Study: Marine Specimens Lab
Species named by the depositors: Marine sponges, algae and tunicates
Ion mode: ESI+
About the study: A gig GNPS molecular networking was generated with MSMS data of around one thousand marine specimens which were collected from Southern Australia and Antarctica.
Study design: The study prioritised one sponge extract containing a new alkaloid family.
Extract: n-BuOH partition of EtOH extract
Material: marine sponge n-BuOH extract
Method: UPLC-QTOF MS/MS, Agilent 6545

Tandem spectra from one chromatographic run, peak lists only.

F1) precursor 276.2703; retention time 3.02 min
masses: [55.015,67.010,69.012,69.027,70.028,72.038,76.996,79.008,81.024,91.007,93.021,94.027,95.037,96.038,106.988,107.036,109.053,137.045,139.071,148.033,163.068,224.112]
heights: [0.55,0.82,0.16,0.40,0.15,0.67,0.31,0.74,1.00,0.38,0.28,0.15,0.72,0.31,0.13,0.59,0.37,0.19,0.13,0.14,0.14,0.14]

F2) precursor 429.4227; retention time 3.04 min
masses: [55.013,67.011,69.026,70.022,72.037,79.009,81.023,84.032,86.053,93.024,95.038,97.051,107.034,109.052,121.050,123.065,135.066,137.077,138.076,140.090,149.080,150.078]
heights: [0.06,0.13,0.20,0.13,1.00,0.04,0.40,0.07,0.03,0.17,0.19,0.04,0.12,0.12,0.15,0.10,0.16,0.05,0.09,0.12,0.13,0.04]

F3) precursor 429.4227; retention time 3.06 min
masses: [55.015,67.010,69.027,70.024,72.037,79.009,81.024,84.037,93.022,95.038,96.040,97.055,107.036,109.052,121.048,123.065,135.065,137.080,138.080,140.090,149.080,150.083]
heights: [0.05,0.08,0.32,0.12,1.00,0.07,0.48,0.06,0.13,0.14,0.05,0.07,0.05,0.18,0.06,0.06,0.12,0.06,0.05,0.07,0.20,0.05]

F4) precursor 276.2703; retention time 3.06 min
masses: [50.983,55.014,67.011,69.027,72.037,76.994,79.011,81.025,83.002,84.034,91.009,93.023,95.039,97.038,105.017,107.037,120.031,121.034,121.049,123.027,181.020,209.143]
heights: [0.14,0.12,0.44,0.44,0.56,0.28,0.35,1.00,0.10,0.09,0.12,0.52,0.28,0.11,0.16,0.13,0.14,0.15,0.15,0.10,0.11,0.13]

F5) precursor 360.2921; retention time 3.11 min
masses: [55.014,57.028,67.011,69.026,73.022,73.039,79.008,80.004,81.007,81.024,83.037,84.038,91.007,93.022,106.016,109.051,121.012,137.081,149.081,193.040,202.042,279.076]
heights: [0.19,0.05,0.04,0.19,0.04,0.03,0.09,1.00,0.07,0.13,0.04,0.07,0.04,0.09,0.04,0.05,0.03,0.02,0.04,0.03,0.04,0.03]

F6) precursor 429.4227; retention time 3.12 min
masses: [57.030,67.010,69.025,70.021,72.036,79.008,81.025,83.036,84.034,86.049,93.022,95.038,107.036,109.051,110.054,121.050,123.065,135.064,137.077,138.074,140.090,149.077]
heights: [0.05,0.16,0.41,0.12,1.00,0.11,0.44,0.05,0.07,0.05,0.08,0.19,0.18,0.18,0.06,0.08,0.05,0.12,0.11,0.10,0.09,0.13]

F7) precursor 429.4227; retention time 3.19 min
masses: [55.012,67.009,69.027,70.021,72.037,73.037,79.007,81.024,82.025,84.033,91.005,93.022,95.037,107.035,109.050,121.048,123.065,135.065,137.077,140.091,149.081,150.079]
heights: [0.06,0.08,0.31,0.10,1.00,0.07,0.08,0.22,0.04,0.05,0.04,0.15,0.20,0.23,0.16,0.07,0.05,0.11,0.06,0.05,0.16,0.06]

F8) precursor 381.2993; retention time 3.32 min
masses: [57.028,67.013,79.010,85.018,91.013,95.040,117.021,121.011,124.026,128.912,135.028,137.079,146.038,162.067,163.054,164.046,176.074,223.094,242.061,296.237,312.181,316.242]
heights: [0.88,0.47,0.33,0.55,0.31,0.49,0.43,0.55,0.39,0.71,1.00,0.63,0.33,0.48,0.66,0.48,0.43,0.31,0.39,0.54,0.49,0.32]

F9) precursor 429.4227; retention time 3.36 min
masses: [55.015,57.032,67.012,69.028,70.021,72.037,79.009,81.026,82.028,84.034,93.025,95.039,96.045,97.050,107.038,109.054,121.051,123.066,135.067,137.083,140.094,149.081]
heights: [0.10,0.04,0.22,0.39,0.19,1.00,0.19,0.24,0.05,0.06,0.13,0.44,0.08,0.08,0.14,0.07,0.16,0.16,0.07,0.06,0.05,0.15]

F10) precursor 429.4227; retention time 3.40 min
masses: [55.016,57.031,67.013,68.015,69.028,70.026,72.038,79.009,81.025,84.034,86.050,93.023,95.040,97.053,107.039,109.052,123.066,135.063,138.077,139.082,140.095,149.084]
heights: [0.19,0.06,0.10,0.05,0.45,0.09,1.00,0.14,0.38,0.05,0.04,0.13,0.29,0.06,0.11,0.20,0.10,0.06,0.10,0.04,0.08,0.08]

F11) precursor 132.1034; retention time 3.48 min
masses: [51.022,58.065,59.073,60.082,60.986,62.927,65.038,72.936,77.038,78.033,91.053,105.066,115.053,116.055]
heights: [0.02,1.00,0.15,0.03,0.03,0.03,0.04,0.03,0.16,0.06,0.07,0.03,0.02,0.05]

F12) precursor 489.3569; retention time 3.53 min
masses: [56.047,68.055,69.070,72.079,83.088,86.062,98.059,105.071,109.099,119.083,137.063,148.110,154.091,157.096,194.122,251.158,262.208,334.251,390.315,418.289,428.292,472.304]
heights: [0.59,0.67,0.51,0.70,1.00,0.50,0.70,0.88,0.93,0.51,0.84,0.51,0.61,0.65,0.77,0.48,0.51,0.83,0.46,0.45,0.51,0.50]

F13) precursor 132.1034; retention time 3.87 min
masses: [51.020,52.031,54.945,56.047,58.064,59.073,77.037,79.051,91.054,93.055,105.071,115.055]
heights: [0.11,0.03,0.04,0.05,1.00,0.09,0.15,0.02,0.17,0.02,0.03,0.02]

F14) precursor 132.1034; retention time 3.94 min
masses: [51.022,55.042,56.932,58.036,58.066,59.072,60.081,65.041,77.038,91.053,95.053]
heights: [0.06,0.03,0.04,0.03,1.00,0.13,0.04,0.08,0.22,0.04,0.03]

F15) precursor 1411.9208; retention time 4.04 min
masses: [140.075,154.083,155.082,160.032,277.111,418.013,433.226,495.346,496.339,670.318,699.432,717.455,827.637,887.571,1018.423,1156.529,1363.200,1373.802,1403.256,1403.800,1410.378,1411.907]
heights: [0.02,0.03,0.03,0.06,0.03,0.02,0.02,0.06,0.03,0.02,0.03,0.07,0.02,0.03,0.02,0.02,0.03,0.01,0.02,0.02,0.01,1.00]

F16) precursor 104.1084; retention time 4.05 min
masses: [51.022,57.057,58.064,60.080,74.919,77.037,88.936,91.925]
heights: [0.24,0.03,1.00,0.02,0.03,0.18,0.02,0.03]

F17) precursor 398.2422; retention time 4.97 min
masses: [81.033,91.056,106.071,107.085,109.099,119.086,137.060,139.075,162.112,270.223,314.177,350.893,369.172,398.241]
heights: [0.17,0.39,0.10,0.29,0.28,0.08,0.14,0.08,0.17,0.13,0.16,0.12,0.07,1.00]

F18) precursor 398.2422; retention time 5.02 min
masses: [59.069,67.057,78.956,79.053,86.097,97.103,132.073,149.114,193.161,233.134,239.101,287.234,339.150,398.242]
heights: [0.09,0.17,0.05,0.13,0.05,0.08,0.11,0.08,0.04,0.16,0.06,0.04,0.01,1.00]

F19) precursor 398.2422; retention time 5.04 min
masses: [55.056,131.082,185.098,271.227,355.752,398.237]
heights: [0.17,0.18,0.09,0.07,0.04,1.00]

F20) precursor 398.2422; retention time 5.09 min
masses: [57.031,62.979,83.050,108.085,112.084,123.044,138.058,149.059,228.109,253.138,299.153,353.225,369.200,382.200]
heights: [0.66,0.26,0.37,1.00,0.45,0.09,0.85,0.72,0.33,0.15,0.60,0.10,0.14,0.33]

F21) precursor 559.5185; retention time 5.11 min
masses: [82.875,85.105,96.089,138.098,146.093,162.090,165.123,264.290,457.275,515.301,559.518]
heights: [0.02,0.02,0.08,0.03,0.05,0.03,0.05,0.02,0.02,0.05,1.00]

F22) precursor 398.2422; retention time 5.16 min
masses: [73.028,81.071,84.052,85.067,134.100,143.084,148.075,159.118,243.119,315.143,340.358,354.722,358.064,398.240]
heights: [0.17,0.05,0.11,0.13,0.11,0.10,0.09,0.14,0.15,0.08,0.13,0.15,0.09,1.00]

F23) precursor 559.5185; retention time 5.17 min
masses: [95.008,128.072,154.078,172.105,192.096,411.277,457.268,510.330,514.365,515.307,515.338,515.668,516.324,521.755,544.303,559.515]
heights: [0.05,0.05,0.05,0.03,0.01,0.04,0.03,0.01,0.04,0.07,0.05,0.04,0.02,0.01,0.09,1.00]

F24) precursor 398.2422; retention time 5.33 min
masses: [67.014,67.053,90.977,105.068,109.098,152.109,204.104,314.941,315.199,353.232,382.200,398.239]
heights: [0.06,0.14,0.09,0.04,0.04,0.10,0.05,0.03,0.08,0.03,0.13,1.00]

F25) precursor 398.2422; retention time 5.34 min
masses: [57.068,86.001,197.112,218.089,241.115,310.306,311.185,321.007,373.087,382.203,398.243]
heights: [0.10,0.04,0.06,0.03,0.05,0.04,0.11,0.05,0.15,0.07,1.00]

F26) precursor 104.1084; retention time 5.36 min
masses: [50.015,51.017,52.025,53.037,58.065,60.078]
heights: [0.19,0.12,0.11,0.12,1.00,0.34]

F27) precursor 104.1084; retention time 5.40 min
masses: [58.065,59.075,61.082,65.038,74.922,88.935]
heights: [1.00,0.12,0.04,0.05,0.22,0.07]

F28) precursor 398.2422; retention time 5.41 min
masses: [90.973,91.058,97.102,98.103,128.829,135.078,145.101,151.131,259.115,290.282,381.343,382.256,398.240]
heights: [0.10,0.18,0.07,0.07,0.03,0.08,0.12,0.08,0.10,0.13,0.07,0.07,1.00]

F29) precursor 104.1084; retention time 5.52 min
masses: [51.022,58.065,59.068,60.082]
heights: [0.07,1.00,0.07,0.18]

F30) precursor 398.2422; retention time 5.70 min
masses: [53.036,74.031,91.059,92.054,111.041,135.076,150.089,159.114,172.111,196.980,310.148,313.175,356.286,384.219,398.239]
heights: [0.05,0.19,0.22,0.17,0.09,0.11,0.12,0.12,0.08,0.08,0.09,0.08,0.05,0.10,1.00]

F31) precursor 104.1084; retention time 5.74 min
masses: [51.024,58.064,74.920,77.036]
heights: [0.37,1.00,0.14,0.17]

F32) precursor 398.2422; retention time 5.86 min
masses: [67.014,91.053,109.105,134.092,192.116,239.149,313.171,396.199,398.237]
heights: [0.14,0.09,0.12,0.28,0.04,0.04,0.12,0.03,1.00]

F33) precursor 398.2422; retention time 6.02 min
masses: [57.054,71.049,78.042,79.053,91.052,92.060,108.066,110.092,122.095,135.042,145.062,157.104,158.094,159.052,161.126,171.110,171.986,186.099,194.151,240.058,314.118,398.239]
heights: [0.62,0.45,0.32,0.57,0.99,0.80,0.31,0.51,0.44,0.49,0.68,0.26,0.53,0.37,1.00,0.22,0.56,0.77,0.46,0.34,0.54,0.84]

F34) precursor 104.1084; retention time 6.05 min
masses: [51.021,57.055,58.063,60.077,74.919,87.928,88.936]
heights: [0.09,0.07,1.00,0.15,0.20,0.16,0.06]

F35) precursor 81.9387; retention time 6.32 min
masses: [53.939,55.935,56.103,56.942]
heights: [0.11,1.00,0.04,0.12]

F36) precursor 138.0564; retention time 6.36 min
masses: [50.014,51.020,51.941,52.939,53.037,55.934,60.987,62.982,65.039,66.032,66.044,68.043,77.023,78.033,79.041,80.053,81.046,81.936,92.048,93.057,94.026,94.064]
heights: [0.04,0.08,0.05,0.08,0.08,1.00,0.17,0.06,0.41,0.05,0.11,0.04,0.05,0.21,0.09,0.04,0.06,0.46,0.07,0.13,0.04,0.07]

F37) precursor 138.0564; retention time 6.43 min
masses: [51.023,52.031,53.038,55.934,56.934,58.954,60.986,62.980,65.038,66.037,67.045,67.934,68.935,77.026,78.037,79.042,81.937,92.048,93.055,94.030,94.063,104.962]
heights: [0.05,0.23,0.07,1.00,0.04,0.05,0.12,0.05,0.11,0.08,0.03,0.04,0.03,0.04,0.08,0.05,0.16,0.11,0.13,0.09,0.08,0.03]

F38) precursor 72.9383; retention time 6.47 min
masses: [55.934,56.934]
heights: [1.00,0.11]

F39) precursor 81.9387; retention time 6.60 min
masses: [55.935,56.942,57.934,67.951,68.952]
heights: [1.00,0.20,0.11,0.05,0.10]

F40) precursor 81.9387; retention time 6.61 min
masses: [53.941,54.948,55.935,56.049,56.942,64.972,80.048]
heights: [0.06,0.03,1.00,0.13,0.17,0.06,0.11]

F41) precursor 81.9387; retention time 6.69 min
masses: [53.942,55.934,56.047,56.940,56.962,69.935]
heights: [0.08,1.00,0.15,0.12,0.07,0.10]

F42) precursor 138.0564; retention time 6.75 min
masses: [51.023,52.020,52.031,53.038,55.934,57.933,60.985,62.981,65.039,66.033,66.044,67.039,67.053,67.937,70.939,78.033,79.042,81.938,82.939,91.906,92.049,94.064]
heights: [0.32,0.18,0.93,0.29,1.00,0.09,0.38,0.10,0.43,0.31,0.26,0.38,0.23,0.10,0.10,0.56,0.33,0.17,0.11,0.13,0.57,0.33]

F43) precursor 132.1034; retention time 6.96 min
masses: [51.025,55.935,56.963,58.066,59.073,61.013,63.998,65.040,72.937]
heights: [0.02,0.18,0.02,1.00,0.25,0.04,0.09,0.05,0.03]

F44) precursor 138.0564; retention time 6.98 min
masses: [52.030,53.037,55.934,60.949,60.986,62.989,65.038,66.040,67.053,68.998,77.027,77.038,78.033,79.029,79.040,80.052,81.936,92.049,93.056,94.064,95.919,121.088]
heights: [0.47,0.45,0.95,0.38,0.16,0.14,1.00,0.15,0.10,0.10,0.13,0.16,0.46,0.30,0.71,0.15,0.23,0.42,0.38,0.29,0.21,0.17]
